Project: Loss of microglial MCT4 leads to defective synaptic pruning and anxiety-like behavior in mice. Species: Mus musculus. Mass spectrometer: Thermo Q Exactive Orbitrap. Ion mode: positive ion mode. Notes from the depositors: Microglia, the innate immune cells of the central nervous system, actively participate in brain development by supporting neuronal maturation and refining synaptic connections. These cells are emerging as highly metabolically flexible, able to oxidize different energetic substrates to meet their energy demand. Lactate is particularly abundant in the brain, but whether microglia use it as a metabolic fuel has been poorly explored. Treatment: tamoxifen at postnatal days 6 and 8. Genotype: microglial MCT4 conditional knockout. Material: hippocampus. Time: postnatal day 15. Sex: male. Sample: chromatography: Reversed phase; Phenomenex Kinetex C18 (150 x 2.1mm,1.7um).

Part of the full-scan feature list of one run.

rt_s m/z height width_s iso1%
109 207.018 6.5e4 8 -
109 107.086 5.4e4 2 -
109 137.096 3.7e4 2 -
109 157.994 3.7e4 3 -
109 213.142 5.0e5 4 -
109 132.035 1.3e5 4 -
109 82.022 1.1e5 3 -
109 162.575 9.9e4 5 -
109 117.066 8.9e4 12 -
109 115.077 8.8e4 2 -
109 202.159 6.7e4 4 -
109 302.305 6.1e4 3 -
109 83.517 5.1e4 4 -
109 172.153 4.3e4 4 -
109 468.309 4.0e4 4 -
109 181.123 3.7e4 4 -
109 568.341 3.4e4 2 -
109 250.147 3.0e4 5 -
110 110.016 4.3e5 4 -
110 104.107 1.1e5 2 -
110 411.740 5.1e4 5 -
110 288.641 5.0e4 5 -
110 184.990 4.2e4 2 -
110 284.058 1.1e5 1 -
110 115.074 1.0e5 20 -
110 273.167 9.7e4 1 -
110 303.059 5.5e4 5 -
110 94.065 4.4e4 5 -
110 132.056 3.5e4 4 -
110 205.017 2.5e5 7 -
110 372.244 1.6e5 2 16
110 410.762 1.4e5 3 43
110 95.060 1.3e5 12 -
110 438.298 1.2e5 5 -
110 296.147 1.1e5 5 -
110 163.991 9.9e4 6 -
110 110.027 9.6e4 8 -
110 102.066 9.2e4 12 -
110 310.162 9.2e4 4 54
110 133.530 8.7e4 3 -
110 223.181 6.3e4 4 -
110 278.610 5.8e4 3 -
110 133.033 5.5e4 5 -
110 257.168 5.3e4 3 -
110 385.754 5.2e4 3 -
110 330.228 5.2e4 5 -
110 406.759 5.0e4 4 -
110 443.757 4.9e4 2 -
110 422.762 4.6e4 4 -
110 99.081 4.1e4 3 -
110 454.293 3.5e4 4 -
110 308.091 3.5e4 3 -
110 127.112 3.4e4 4 -
110 211.988 3.3e4 2 -
111 110.024 4.3e5 3 -
111 101.071 4.0e5 13 -
111 116.107 1.9e5 7 -
111 131.035 1.8e5 8 -
111 194.118 1.2e5 3 -
111 426.358 1.1e5 5 -
111 400.272 7.7e4 4 -
111 73.047 4.7e4 5 -
111 176.056 4.3e4 3 -
111 523.359 3.8e4 5 -
111 209.154 3.2e4 2 -
111 884.543 3.1e4 4 -
111 390.206 3.8e5 1 -
111 218.121 2.3e5 2 -
111 81.045 2.2e5 8 -
111 229.143 6.5e4 1 -
111 392.259 5.5e4 3 -
111 398.762 5.1e4 3 -
111 144.102 3.4e4 4 -
111 211.133 3.4e4 4 -
111 354.932 3.4e4 4 -
111 391.284 3.0e4 4 -
111 332.243 6.7e4 1 -
111 112.021 5.2e4 3 -
111 89.060 2.2e4 2 -
112 404.222 5.1e5 1 30
112 408.258 3.6e5 7 28
112 544.340 3.5e5 3 35
112 524.371 3.1e5 8 -
112 496.340 2.8e5 6 29
112 419.250 2.6e5 5 -
112 494.324 2.5e5 3 26
112 430.748 1.8e5 5 -
112 190.072 1.6e5 1 -
112 299.633 1.5e5 2 -
112 394.242 1.3e5 5 -
112 431.756 1.3e5 7 -
112 415.262 1.2e5 4 55
112 522.356 1.2e5 9 -
112 399.770 1.1e5 5 -
112 527.297 1.0e5 4 -
112 90.507 1.0e5 3 -
112 520.340 8.1e4 2 -
112 274.625 8.0e4 2 -
112 84.508 7.9e4 3 -
112 300.290 7.8e4 2 -
112 420.764 7.4e4 4 -
112 332.332 6.8e4 4 -
112 421.771 6.3e4 4 -
112 830.568 5.9e4 9 -
112 610.336 5.9e4 9 -
112 216.142 5.8e4 8 -
112 478.330 5.4e4 3 -
112 209.013 5.3e4 2 -
112 116.053 4.8e4 6 -
112 414.254 4.7e4 7 -
112 126.022 4.7e4 6 -
112 427.362 4.7e4 4 -
112 566.323 4.6e4 2 -
112 570.283 4.6e4 9 -
112 128.107 4.6e4 3 -
112 81.393 3.8e4 1 -
112 465.318 3.8e4 2 -
112 136.076 3.2e4 2 -
112 423.770 2.7e4 2 -
112 132.035 7.8e4 3 -
112 428.270 3.7e4 4 -
112 139.112 2.6e4 2 -
112 728.521 2.6e4 7 -
113 434.233 9.9e4 1 -
113 428.771 3.3e4 4 -
113 479.333 1.7e4 1 -
113 407.756 6.8e5 8 -
113 257.222 6.1e5 1 13
113 186.131 4.2e5 8 14
113 526.293 3.8e5 3 -
113 418.748 3.7e5 9 24
113 393.740 2.5e5 7 -
113 88.509 1.5e5 2 -
113 804.553 1.4e5 6 -
113 502.293 1.4e5 6 -
113 97.076 1.3e5 10 -
113 464.314 1.2e5 5 -
113 431.250 1.1e5 6 -
113 274.274 1.0e5 6 -
113 754.537 9.6e4 9 69
113 290.610 9.0e4 6 -
113 525.375 8.6e4 8 -
113 141.102 8.3e4 1 -
113 756.553 7.5e4 8 57
113 781.557 5.8e4 8 -
113 86.951 5.6e4 4 -
113 396.312 4.6e4 2 -
113 828.552 4.4e4 3 -
113 401.727 4.0e4 1 -
113 142.123 3.3e4 1 -
113 179.070 3.2e4 1 -
113 432.760 3.2e4 5 -
113 392.760 3.1e4 7 -
113 412.242 3.1e4 5 -
113 417.740 2.5e4 2 -
113 783.071 2.2e4 3 -
113 406.747 1.3e5 6 48
113 112.520 2.9e4 4 -
114 253.143 5.9e4 1 -
114 140.011 6.9e5 1 -
114 113.964 5.9e5 2 -
114 155.047 5.0e5 1 -
114 205.060 3.9e5 1 -
114 127.016 1.9e5 1 -
114 228.136 1.6e5 1 -
114 248.128 1.0e5 1 -
114 246.087 7.1e4 1 -
114 444.763 3.5e4 2 -
114 112.021 3.1e4 3 -
114 394.743 3.0e4 4 -
114 794.565 2.9e4 5 -
114 172.153 1.5e4 2 -
115 68.993 1.2e5 2 -
115 432.258 6.4e4 3 -
115 81.393 5.0e4 3 -
115 503.296 4.6e4 7 -
115 84.619 4.6e4 4 -
115 880.512 2.3e4 5 -
115 792.590 1.8e4 5 -
115 187.127 1.7e4 4 -
115 232.137 1.3e5 2 -
115 200.165 5.9e4 2 -
115 295.227 3.4e4 1 -
115 636.351 2.3e4 5 -
115 103.955 2.2e4 3 -
115 429.271 1.9e4 4 -
115 799.038 1.9e4 4 -
115 209.154 1.8e4 3 -
115 244.191 2.0e5 1 -
115 226.180 1.9e5 1 -
115 768.555 1.5e5 7 46
115 337.237 9.9e4 1 -
115 104.107 8.7e4 4 -
115 207.124 8.5e4 1 -
115 319.227 6.6e4 1 -
115 184.074 5.9e4 6 -
115 132.035 5.7e4 2 -
115 422.327 4.8e4 2 -
115 111.023 4.4e4 2 -
115 838.632 2.8e4 2 -
